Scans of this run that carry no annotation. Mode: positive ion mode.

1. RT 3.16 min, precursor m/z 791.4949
603.2031 999
604.2168 532
439.1438 220
567.5532 190
643.2131 190
401.1207 182
173.0669 179
211.1324 179
577.2214 171
241.0894 167
414.2797 167
625.1149 167
750.6859 167
582.2038 163
606.2898 163
247.1390 160
421.1890 160
691.6015 160
789.2484 160
415.0130 156
219.0283 152
675.6718 148
779.7575 148
333.6659 144
431.1291 144
440.0115 144
666.7280 144
234.0755 140

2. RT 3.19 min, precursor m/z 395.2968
179.0679 999
339.1328 963
267.1245 927
203.1488 909
377.2206 909
351.7130 890
224.0958 854
163.0750 836
127.1099 799
259.0947 799
263.0071 727
349.9055 727
211.1006 709
293.1332 709
393.2164 709
265.1314 690
393.1605 636
123.0422 618
179.9796 618
242.0543 618
208.0904 563
224.7635 563
107.0952 545
226.1049 545
377.3250 509
311.1716 454
393.2907 218
211.1642 182

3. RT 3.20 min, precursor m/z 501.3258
258.1441 999
392.2375 999
442.1467 999
382.1636 941
445.2776 941
470.2346 941
191.0627 882
197.1334 862
267.1535 862
197.0803 842
147.0688 823
328.8348 823
417.0948 823
431.9308 823
445.1306 823
465.2471 803
344.1010 784
442.2973 784
499.1584 784
114.1106 764
475.5654 764
283.1226 744
419.1577 744
293.1364 725
415.2763 725
431.1289 725
440.8882 705
499.2137 705

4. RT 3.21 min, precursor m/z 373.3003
133.0826 999
135.1195 759
341.1251 734
276.1553 721
155.0973 696
320.0579 683
144.0752 670
210.9819 670
257.9971 670
194.9826 632
306.0715 632
173.0956 620
221.0887 595
163.0443 582
355.1241 582
319.1579 569
361.0997 569
362.2235 569
249.1228 557
353.2331 557
241.0800 544
317.1739 531
109.0976 519
278.0732 519
327.0225 493
371.2579 493
131.0840 480
225.0916 480

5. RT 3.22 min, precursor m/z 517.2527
352.0225 999
168.1085 959
373.2811 919
240.0400 879
507.4950 879
514.2319 879
163.0469 859
475.2400 859
285.8645 840
502.4469 840
167.0653 819
291.1605 819
517.2503 819
405.0131 759
336.8645 740
359.1551 740
181.0916 699
309.2124 680
398.1787 680
362.9927 659
453.1510 659
515.1658 640
231.1167 620
476.1687 599
228.0386 580
430.2039 580
515.0759 580
205.9403 559

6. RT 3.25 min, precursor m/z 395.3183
392.7482 999
221.1360 917
133.0858 713
384.2353 592
384.7377 548
166.0883 484
188.1013 433
385.3640 382
393.2136 369
321.0876 357
348.1844 357
254.1365 350
107.0520 337
386.2238 337
232.1316 331
267.1602 325
377.2824 318
393.2430 318
164.0801 312
199.1248 312
211.0804 312
273.0561 305
187.0440 299
375.1289 293
210.1133 280
235.1117 280
373.2083 280
136.0742 274

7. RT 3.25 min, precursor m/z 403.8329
395.2286 999
384.2271 678
395.7235 528
277.0938 356
392.7542 344
271.1295 339
306.1524 339
196.0845 333
224.0809 327
192.0846 321
201.1205 321
232.1374 316
367.2626 304
221.1330 293
393.2499 293
201.0020 276
187.0658 270
208.0732 258
167.0937 247
243.1173 247
339.1767 247
303.1165 241
396.7271 241
148.0478 235
351.6943 230
383.2227 230
205.9061 224
171.1431 218

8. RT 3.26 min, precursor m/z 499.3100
471.2581 999
438.3395 597
147.9002 587
137.0577 566
229.8753 566
274.0105 566
351.1087 546
343.1090 525
145.0610 495
425.1184 495
395.1197 484
446.9884 484
174.9146 453
384.8799 453
468.6657 453
299.1495 443
409.1564 443
221.1330 422
261.1453 412
187.8994 402
361.0319 402
497.2115 402
455.1060 391
229.0525 381
244.0085 381
295.1807 381
337.1277 381
178.9857 371

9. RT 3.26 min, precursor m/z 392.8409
384.2358 999
188.1042 860
275.0490 546
391.2078 518
199.1329 509
166.0870 490
177.1082 490
149.0251 472
261.1581 472
384.7415 472
210.1201 444
133.0827 426
344.0827 416
375.2060 407
178.0655 389
181.0543 389
231.1048 389
361.6862 389
276.1522 379
232.1222 370
261.1195 370
359.0912 361
254.1391 351
325.0861 351
358.2170 342
311.0488 333
390.1520 324
150.0299 305

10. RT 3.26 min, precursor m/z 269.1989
267.1568 999
215.1586 604
203.1289 504
107.0458 378
233.0083 361
267.0854 361
156.0927 344
235.1771 344
249.1575 311
267.1210 277
189.1288 260
225.0947 252
238.0897 243
210.2573 227
215.2286 168

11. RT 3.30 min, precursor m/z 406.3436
133.0870 999
199.1228 752
243.1511 739
221.1357 694
287.1768 564
177.1131 512
124.0839 357
265.1604 350
378.1176 324
213.1320 318
309.1881 311
161.1874 305
315.1186 305
102.0656 298
383.2303 298
362.2229 292
341.2502 285
239.1470 279
346.2119 279
377.1046 279
194.0364 272
308.0695 272
309.6851 266
357.1369 266
255.0272 259
396.1922 259
355.2256 253
404.1848 253

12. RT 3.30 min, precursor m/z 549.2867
107.0849 999
139.0425 964
261.9787 947
478.3032 929
157.0312 912
533.1001 912
504.8044 895
546.6551 895
489.1208 877
509.0069 807
546.1574 807
399.1681 789
323.1660 754
489.1956 754
130.0519 736
154.0535 684
177.0129 684
357.1708 684
460.2437 684
318.9732 666
418.0953 666
475.2576 666
245.9330 649
453.0411 631
185.0789 614
430.9886 614
512.2487 578
520.3732 578

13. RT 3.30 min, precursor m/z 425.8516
417.2357 999
417.7377 218
418.2396 215
133.0844 208
414.7649 203
331.1700 183
423.2710 180
406.7467 155
243.1465 145
395.7131 140
404.2248 140
296.9987 137
410.4452 134
261.0230 132
409.2529 132
383.1135 129
415.1346 127
163.0342 124
210.1129 124
357.9835 124
406.2360 122
141.0888 119
418.3435 119
418.7424 119
181.0542 117
307.6785 117
415.2650 117
423.1145 114

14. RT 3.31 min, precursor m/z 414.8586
406.2464 999
232.1309 855
254.1370 848
133.0880 628
406.7481 628
373.2159 507
295.7210 431
166.0895 424
210.1072 409
189.1096 386
222.1401 371
351.2130 371
387.0806 363
146.0884 356
412.2317 356
221.1389 348
369.1143 348
413.2435 348
354.2175 340
135.0178 333
178.1132 325
181.0516 325
205.0476 325
127.1614 318
339.2133 318
239.1531 310
131.0818 303
256.1628 303

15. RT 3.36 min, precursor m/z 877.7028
588.2635 999
332.8556 979
853.4566 979
193.1254 958
177.1213 897
457.1118 897
617.6102 897
589.1373 876
755.5778 876
816.6542 856
844.1929 856
154.0879 835
246.1638 835
462.9323 835
734.2361 835
816.9669 835
379.1665 815
575.1481 815
827.9630 815
338.1987 774
865.4203 774
197.0718 754
413.1016 734
611.9366 734
645.2276 734
716.4985 734
329.0512 713
649.0847 713

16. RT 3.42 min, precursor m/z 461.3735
210.1131 999
459.2909 911
450.7741 572
299.1700 562
459.2604 562
366.1349 543
441.0850 533
265.1639 514
390.1678 514
167.0654 504
252.1724 494
331.7135 494
222.0809 465
395.1277 456
390.1285 446
404.1450 446
415.2605 446
108.8858 427
217.1010 417
327.2207 417
107.0870 407
174.0815 398
451.2812 388
299.0633 368
137.0624 359
255.1449 359
301.9468 349
239.1255 339

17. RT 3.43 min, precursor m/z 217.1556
113.0335 999
169.8053 927
215.0536 802
110.1080 749
178.9082 713
201.0754 678
120.9282 606
181.0517 589
186.0684 589
201.1121 500
174.9910 428
193.0040 178
209.0818 143

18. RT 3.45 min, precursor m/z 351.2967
273.0956 999
192.0763 928
311.0733 928
347.7501 909
263.1168 839
284.0845 839
244.7644 785
335.1870 785
335.0376 767
236.0982 749
331.0796 749
349.1602 749
183.0732 731
106.9943 713
276.1357 660
209.1221 642
287.0771 607
293.1707 607
247.0515 535
223.0248 517
246.1828 500
184.1382 481
235.0934 481
302.2165 428
239.0516 285

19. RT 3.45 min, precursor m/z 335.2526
299.1630 999
139.9708 964
328.8351 964
128.9854 789
149.0129 789
277.1053 789
261.0392 771
317.2202 771
233.0660 754
241.0307 754
316.1119 701
333.1304 701
209.1278 683
201.0471 648
189.0412 631
296.8959 596
190.0617 578
202.8795 543
232.8959 526
277.1351 456
280.0344 403
305.6924 281
295.2354 245

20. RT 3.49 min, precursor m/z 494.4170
133.0850 999
221.1365 952
243.1533 709
177.1122 497
265.1700 426
419.2438 349
204.9537 343
429.7505 343
102.0656 337
471.6514 325
419.7531 319
428.2624 313
472.2738 307
256.2649 301
490.5876 301
465.1274 290
485.3001 290
199.1246 284
315.0092 284
178.1133 278
192.0295 272
232.1253 272
266.3251 272
407.0342 272
411.2077 272
477.3379 266
492.7892 260
287.1716 254

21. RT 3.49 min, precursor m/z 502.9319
494.7980 999
501.1815 792
188.1018 723
261.1293 712
232.1334 654
210.1148 620
309.1812 620
496.8124 620
167.1066 609
144.0825 597
177.2036 585
276.1541 574
317.7025 563
457.1247 563
254.1415 551
447.0895 540
381.0291 528
365.1267 505
384.7473 505
409.0438 505
461.1024 505
243.0367 494
342.1994 494
494.2902 494
130.9999 482
245.1288 482
320.1756 482
359.2799 482

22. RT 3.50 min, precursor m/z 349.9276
155.0687 999
152.0621 980
135.0132 960
193.0096 922
257.0650 922
290.1194 903
293.1435 903
240.1142 884
284.0410 884
287.0805 884
145.0155 865
277.1352 865
177.1109 845
302.0540 845
210.1102 807
253.0579 730
289.0832 730
329.0156 730
333.2010 730
235.0935 711
347.2420 692
157.0787 672
289.1103 672
131.0044 634
333.1284 634
173.9581 596
294.1459 596
178.1160 576

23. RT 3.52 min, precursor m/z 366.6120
364.8620 999
232.1403 824
229.0494 749
359.2193 737
265.1572 724
359.8720 724
321.0911 662
311.0240 637
281.1408 574
207.0583 549
243.1482 549
166.0869 537
188.1012 537
167.0885 525
215.0505 525
249.0381 512
230.0502 500
257.8118 487
357.1594 487
225.1066 462
144.0753 449
237.1081 449
341.1693 449
267.1568 437
305.1081 437
331.1844 437
208.0932 425
249.1512 425

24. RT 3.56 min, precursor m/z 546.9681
538.3205 999
276.1565 796
177.1137 737
133.0857 660
343.1865 567
285.1655 542
144.0801 533
397.2426 525
505.2960 525
321.1661 491
320.1825 482
102.0696 474
277.1551 466
389.0838 466
210.0323 449
256.1120 449
545.2714 449
392.7503 440
232.1283 432
303.1477 432
188.1013 423
523.1413 423
365.2179 406
386.2161 406
526.4998 406
545.1569 406
211.0313 398
413.0213 398

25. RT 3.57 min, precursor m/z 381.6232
379.2015 999
177.1130 905
221.1405 884
243.1608 708
217.9520 624
133.0844 603
166.0947 603
281.1176 603
333.0811 583
178.1133 572
259.1107 572
188.1054 551
352.2170 551
379.1244 541
202.9532 531
380.1168 520
175.0963 510
346.2157 510
199.1254 500
235.1270 458
373.8660 437
161.0536 427
261.1839 406
265.1602 406
271.0837 395
290.0922 395
368.3923 385

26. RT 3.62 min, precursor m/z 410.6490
210.1147 999
265.1444 586
403.8850 528
403.2285 477
408.8667 477
408.3559 456
279.8147 427
243.1608 412
232.1314 398
234.7915 398
280.1446 376
229.0525 369
354.2326 369
408.8978 362
233.0660 355
269.1674 355
401.9081 333
337.2009 326
254.1384 318
395.2345 318
242.0110 311

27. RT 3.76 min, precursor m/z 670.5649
667.8871 999
265.1565 772
462.2781 704
221.1390 602
243.1507 602
134.0970 591
285.0815 591
359.1819 579
551.3221 556
655.3663 556
133.0851 545
323.1197 533
467.1766 500
609.0565 500
472.1528 488
552.1915 488
331.2028 477
355.0982 477
668.9429 477
261.0521 465
278.1663 465
442.1513 465
525.0819 465
353.2148 454
459.2798 454
557.6943 454
655.4988 454
660.5467 454

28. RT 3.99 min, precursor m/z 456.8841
199.1230 999
177.1105 766
265.1627 595
276.1578 509
133.0877 500
353.2166 328
102.0652 319
124.0861 314
222.1430 314
303.1129 304
409.1361 304
225.7638 300
455.2799 300
450.2712 281
242.1564 266
168.1028 262
190.1167 262
235.7894 262
451.2500 262
83.9588 257
451.4934 257
162.1944 247
452.0125 247
212.1295 243
227.1382 243
144.0777 238
283.1629 238
236.1440 233

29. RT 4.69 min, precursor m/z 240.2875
106.8954 999
223.0958 948
186.0274 864
223.1760 796
177.0100 644
196.9712 627
105.0316 508
207.1325 508
117.0474 203

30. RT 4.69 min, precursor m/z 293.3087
160.1345 999
211.0830 236
211.1090 232
91.9394 214
169.2195 214
235.0473 187
281.8783 165
173.9867 161
246.0732 161
171.1429 147
273.2037 143
250.8072 22

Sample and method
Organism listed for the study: Homo sapiens
MS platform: maXis
Title: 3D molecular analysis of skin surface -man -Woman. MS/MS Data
